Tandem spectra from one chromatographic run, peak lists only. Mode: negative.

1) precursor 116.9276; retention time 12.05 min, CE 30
strong (>30%): 116.928
medium (5-30%): 66.009 99.925
weak (<5%): 90.009 100.925

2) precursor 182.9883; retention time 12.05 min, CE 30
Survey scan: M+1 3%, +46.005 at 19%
strong (>30%): 68.995 112.985

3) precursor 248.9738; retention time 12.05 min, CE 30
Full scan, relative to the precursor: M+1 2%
strong (>30%): 248.974
medium (5-30%): 79.956 165.148 165.180 165.197 170.988
weak (<5%): 85.106 165.168

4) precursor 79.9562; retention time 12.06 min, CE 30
strong (>30%): 79.956

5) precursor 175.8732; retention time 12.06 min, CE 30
strong (>30%): 95.916
weak (<5%): 79.956 96.915

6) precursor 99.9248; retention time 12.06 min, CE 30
strong (>30%): 99.925
weak (<5%): 72.096

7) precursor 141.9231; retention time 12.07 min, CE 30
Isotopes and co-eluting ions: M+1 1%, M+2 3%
strong (>30%): 99.925
medium (5-30%): 100.925 109.933 141.923

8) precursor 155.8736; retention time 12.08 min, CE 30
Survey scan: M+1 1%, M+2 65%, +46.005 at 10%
strong (>30%): 57.974 80.964 85.003 155.874
medium (5-30%): 77.006 108.990 113.926
weak (<5%): 51.931 55.966 79.956 93.000 96.959 123.934

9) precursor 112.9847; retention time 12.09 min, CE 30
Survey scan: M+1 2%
strong (>30%): 68.995
weak (<5%): 95.951 112.985

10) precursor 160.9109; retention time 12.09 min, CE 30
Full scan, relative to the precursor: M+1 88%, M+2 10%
strong (>30%): 66.009 115.920 118.015 160.911
medium (5-30%): 90.009 116.920 116.928 117.918 125.899 134.046
weak (<5%): 61.987 67.981 92.041 117.925 123.901 133.015 134.035 141.106

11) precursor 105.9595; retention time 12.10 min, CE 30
strong (>30%): 105.960
medium (5-30%): 65.013
weak (<5%): 57.964 103.981

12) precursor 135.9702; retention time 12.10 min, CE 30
strong (>30%): 109.941 135.970
medium (5-30%): 65.013 65.997 66.009 79.956 80.964 87.999 93.020 109.051
weak (<5%): 65.016 75.069 99.925 105.960 109.003 118.015

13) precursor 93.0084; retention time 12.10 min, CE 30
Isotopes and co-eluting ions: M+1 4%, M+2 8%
strong (>30%): 65.997 93.008
medium (5-30%): 65.013
weak (<5%): 79.040

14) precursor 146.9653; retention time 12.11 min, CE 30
strong (>30%): 61.987
medium (5-30%): 57.975

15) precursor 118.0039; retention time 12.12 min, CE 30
strong (>30%): 66.009
medium (5-30%): 100.925 118.004

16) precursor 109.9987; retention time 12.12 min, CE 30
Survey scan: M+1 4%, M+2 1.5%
strong (>30%): 109.999
weak (<5%): 65.997 66.008 99.925

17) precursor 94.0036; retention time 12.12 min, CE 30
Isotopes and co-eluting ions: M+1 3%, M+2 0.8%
strong (>30%): 94.004
medium (5-30%): 65.997 66.009 79.956 90.880

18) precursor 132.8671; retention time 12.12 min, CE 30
strong (>30%): 68.995 115.920 132.867
medium (5-30%): 77.013 90.009 112.985
weak (<5%): 65.997 106.004

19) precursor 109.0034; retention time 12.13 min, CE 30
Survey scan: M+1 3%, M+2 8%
strong (>30%): 66.009 81.992 109.004
medium (5-30%): 99.925

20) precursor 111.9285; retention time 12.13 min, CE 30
strong (>30%): 68.995
medium (5-30%): 63.961 79.956 111.929
weak (<5%): 95.951

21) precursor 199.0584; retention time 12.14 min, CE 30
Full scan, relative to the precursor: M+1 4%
strong (>30%): 61.987
weak (<5%): 57.975 118.004 165.155

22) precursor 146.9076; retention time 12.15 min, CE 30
strong (>30%): 61.987
weak (<5%): 57.974 146.908

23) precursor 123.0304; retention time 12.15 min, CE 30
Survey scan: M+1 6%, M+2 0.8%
strong (>30%): 96.019
medium (5-30%): 64.005 65.997 79.956

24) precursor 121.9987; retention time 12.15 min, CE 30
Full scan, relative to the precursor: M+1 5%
strong (>30%): 96.019
medium (5-30%): 61.987 62.050 74.947 79.956 94.980 101.962

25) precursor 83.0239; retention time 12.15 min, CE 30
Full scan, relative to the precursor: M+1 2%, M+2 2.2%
strong (>30%): 83.024
weak (<5%): 63.078 66.958

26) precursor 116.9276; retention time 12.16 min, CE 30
strong (>30%): 116.928
medium (5-30%): 66.009 99.925
weak (<5%): 73.028 90.009 100.925

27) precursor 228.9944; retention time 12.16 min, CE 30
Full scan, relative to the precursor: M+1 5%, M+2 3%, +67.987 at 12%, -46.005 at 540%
strong (>30%): 112.984
medium (5-30%): 68.994 80.964 89.066 165.152 169.802

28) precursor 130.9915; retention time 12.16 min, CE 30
strong (>30%): 61.987
weak (<5%): 65.997 77.013 90.009 115.920 130.992

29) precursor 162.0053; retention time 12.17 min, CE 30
strong (>30%): 66.009 115.920 118.015
medium (5-30%): 61.987 116.920 118.992
weak (<5%): 125.899 127.897 134.045

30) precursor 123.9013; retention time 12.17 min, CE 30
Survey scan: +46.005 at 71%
strong (>30%): 96.020 123.901
medium (5-30%): 65.997 79.956 94.980 96.959
weak (<5%): 57.974

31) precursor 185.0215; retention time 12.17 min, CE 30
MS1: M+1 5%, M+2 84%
strong (>30%): 90.009
medium (5-30%): 91.012 158.047 165.154 185.022
weak (<5%): 53.910 66.009 86.878 165.103

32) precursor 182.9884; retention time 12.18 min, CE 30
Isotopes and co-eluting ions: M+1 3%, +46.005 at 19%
strong (>30%): 68.995 112.985
weak (<5%): 113.988

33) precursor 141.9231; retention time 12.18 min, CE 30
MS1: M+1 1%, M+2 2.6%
strong (>30%): 99.925
medium (5-30%): 100.925 109.933 141.923

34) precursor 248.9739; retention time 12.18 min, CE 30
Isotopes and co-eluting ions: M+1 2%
strong (>30%): 248.974
medium (5-30%): 170.988
weak (<5%): 56.942 164.847 165.143 165.155 165.201

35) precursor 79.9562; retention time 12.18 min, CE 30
strong (>30%): 79.956

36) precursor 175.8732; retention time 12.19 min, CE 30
strong (>30%): 95.916
weak (<5%): 79.956

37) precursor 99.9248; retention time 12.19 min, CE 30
strong (>30%): 99.925
weak (<5%): 73.538

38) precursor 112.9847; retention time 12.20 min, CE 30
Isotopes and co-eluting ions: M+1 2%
strong (>30%): 68.995
weak (<5%): 79.956 95.951 112.985

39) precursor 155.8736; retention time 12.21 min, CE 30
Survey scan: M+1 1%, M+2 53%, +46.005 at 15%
strong (>30%): 57.975 80.964 85.003 155.874
medium (5-30%): 77.005 79.956 108.990 113.925
weak (<5%): 54.042 55.910 61.919 66.008 69.008 93.001 96.959 112.936 127.157

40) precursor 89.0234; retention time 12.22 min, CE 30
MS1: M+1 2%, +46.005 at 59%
strong (>30%): 89.023
medium (5-30%): 58.484 62.180 62.299 70.344
weak (<5%): 50.616 52.940 53.741 58.424

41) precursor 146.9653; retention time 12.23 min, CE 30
strong (>30%): 61.987
medium (5-30%): 57.974

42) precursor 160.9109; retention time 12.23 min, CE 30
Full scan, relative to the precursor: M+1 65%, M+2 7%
strong (>30%): 66.009 115.920 118.015 160.911
medium (5-30%): 90.009 116.920 116.928 117.918 125.899 134.047
weak (<5%): 55.087 61.987 84.973 117.019 123.902 142.924

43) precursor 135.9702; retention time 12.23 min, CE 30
strong (>30%): 109.941 135.970
medium (5-30%): 65.013 65.997 66.009 80.964 87.999 93.019 105.960 109.051
weak (<5%): 66.922 79.956 99.925 100.925 109.003

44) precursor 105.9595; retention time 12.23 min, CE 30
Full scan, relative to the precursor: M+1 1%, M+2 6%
strong (>30%): 105.960
medium (5-30%): 65.013
weak (<5%): 62.018

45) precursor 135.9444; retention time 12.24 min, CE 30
strong (>30%): 109.941 135.944
medium (5-30%): 65.013 65.997 66.009 80.964 87.999 93.020 99.925 105.959 109.003
weak (<5%): 100.925 109.051 109.999 127.112

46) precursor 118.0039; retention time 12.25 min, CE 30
strong (>30%): 66.009
medium (5-30%): 100.925 118.004
weak (<5%): 101.923

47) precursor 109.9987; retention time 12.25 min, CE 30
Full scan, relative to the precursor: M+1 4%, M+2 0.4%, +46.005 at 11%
strong (>30%): 109.999
medium (5-30%): 99.925
weak (<5%): 65.997 66.008

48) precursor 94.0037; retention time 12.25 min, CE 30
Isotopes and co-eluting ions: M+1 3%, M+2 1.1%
strong (>30%): 94.003
medium (5-30%): 65.997 66.009 67.000 67.008 79.956

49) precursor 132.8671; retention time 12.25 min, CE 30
strong (>30%): 68.995 112.985 115.920 132.867
medium (5-30%): 90.009
weak (<5%): 51.972 65.997 71.013 77.014 94.108

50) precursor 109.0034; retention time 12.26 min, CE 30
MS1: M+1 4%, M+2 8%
strong (>30%): 65.013 66.008 68.982 81.992 86.926 99.925 109.003

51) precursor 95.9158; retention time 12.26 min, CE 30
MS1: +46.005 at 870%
strong (>30%): 95.916
medium (5-30%): 79.956

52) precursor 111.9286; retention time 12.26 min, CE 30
strong (>30%): 68.995
medium (5-30%): 63.961 79.956 111.928
weak (<5%): 95.951

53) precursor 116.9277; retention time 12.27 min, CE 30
strong (>30%): 116.928
medium (5-30%): 66.009 99.925
weak (<5%): 90.009 100.925

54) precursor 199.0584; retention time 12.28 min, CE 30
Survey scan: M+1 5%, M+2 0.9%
strong (>30%): 61.987
weak (<5%): 57.975 118.004 128.996 165.152

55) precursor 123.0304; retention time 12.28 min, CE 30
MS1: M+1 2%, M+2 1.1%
strong (>30%): 96.019
medium (5-30%): 64.006 65.997 66.009 79.956 94.980

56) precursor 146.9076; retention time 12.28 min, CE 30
strong (>30%): 61.987
medium (5-30%): 57.974
weak (<5%): 146.908

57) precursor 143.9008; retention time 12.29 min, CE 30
strong (>30%): 79.956
weak (<5%): 80.964 80.995 101.923 143.901

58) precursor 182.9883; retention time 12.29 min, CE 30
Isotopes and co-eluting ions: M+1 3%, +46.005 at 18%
strong (>30%): 68.995 112.985

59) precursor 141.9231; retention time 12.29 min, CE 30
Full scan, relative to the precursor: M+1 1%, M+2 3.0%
strong (>30%): 99.925
medium (5-30%): 100.925 109.933 141.923

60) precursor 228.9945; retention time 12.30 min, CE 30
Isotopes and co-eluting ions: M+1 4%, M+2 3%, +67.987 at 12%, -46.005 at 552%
strong (>30%): 112.985
medium (5-30%): 66.902 68.994 87.925 165.204 173.078 182.988 216.262

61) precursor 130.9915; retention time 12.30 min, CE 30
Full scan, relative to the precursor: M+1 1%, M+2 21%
strong (>30%): 61.987
weak (<5%): 65.997 68.997 77.014 113.926 115.920 130.992

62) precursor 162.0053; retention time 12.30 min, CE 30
strong (>30%): 66.009 115.920 118.015
medium (5-30%): 61.987 116.920 118.992
weak (<5%): 125.899 127.897

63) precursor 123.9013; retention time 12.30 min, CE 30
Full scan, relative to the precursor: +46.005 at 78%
strong (>30%): 96.019 123.901
medium (5-30%): 65.997 79.956 94.980 96.959
weak (<5%): 63.010 64.933 65.005 66.041 67.897

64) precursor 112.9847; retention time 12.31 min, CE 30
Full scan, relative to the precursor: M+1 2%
strong (>30%): 68.995
weak (<5%): 79.956 95.951 112.985

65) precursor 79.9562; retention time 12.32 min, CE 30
strong (>30%): 79.956

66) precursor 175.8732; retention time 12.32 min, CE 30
strong (>30%): 95.916
weak (<5%): 79.956

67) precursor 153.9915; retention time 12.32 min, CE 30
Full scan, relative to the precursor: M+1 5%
strong (>30%): 85.003 87.999 127.025 153.992
medium (5-30%): 66.008 96.959
weak (<5%): 80.964 102.030 103.995

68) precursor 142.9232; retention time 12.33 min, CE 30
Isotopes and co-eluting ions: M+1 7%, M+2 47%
strong (>30%): 79.956
medium (5-30%): 99.925 100.925
weak (<5%): 101.923 109.933 142.924

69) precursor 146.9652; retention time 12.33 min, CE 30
strong (>30%): 61.987
medium (5-30%): 57.974

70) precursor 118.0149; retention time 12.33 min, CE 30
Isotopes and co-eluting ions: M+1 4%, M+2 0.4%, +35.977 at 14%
strong (>30%): 66.009 118.015
medium (5-30%): 100.925

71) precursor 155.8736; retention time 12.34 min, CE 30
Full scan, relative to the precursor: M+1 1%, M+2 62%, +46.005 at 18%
strong (>30%): 57.974 80.964 85.003 155.874
medium (5-30%): 77.005 93.000 96.959 113.925
weak (<5%): 55.904 66.008 79.956 90.009 132.139

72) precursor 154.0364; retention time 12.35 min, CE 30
strong (>30%): 85.003 87.999 127.025
medium (5-30%): 66.008 102.030 154.037
weak (<5%): 64.955 96.959

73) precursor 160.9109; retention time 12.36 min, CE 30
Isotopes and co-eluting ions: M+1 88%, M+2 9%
strong (>30%): 115.920 118.015 160.911
medium (5-30%): 66.009 90.009 116.920 116.928 117.918 125.899 134.046
weak (<5%): 61.987 123.901 133.014 134.036

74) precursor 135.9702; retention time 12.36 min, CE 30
strong (>30%): 109.941 135.970
medium (5-30%): 65.013 65.997 66.009 80.964 87.999 93.020 99.925
weak (<5%): 70.945 79.956 92.004 94.003 94.062 100.925 105.960 109.003 109.051

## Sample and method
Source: Homo sapiens
Acquired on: Thermo Q Exactive Orbitrap
Sample: time: 24 h; method: negative mode, reversed phase; material: cultured cells; strain: 5637 bladder cancer cell line; chromatography: Reversed phase; Acquity UPLC HSS T3 (150 x 2.1mm,1.8um); treatment: Hypoxia plus glucose restriction
Study: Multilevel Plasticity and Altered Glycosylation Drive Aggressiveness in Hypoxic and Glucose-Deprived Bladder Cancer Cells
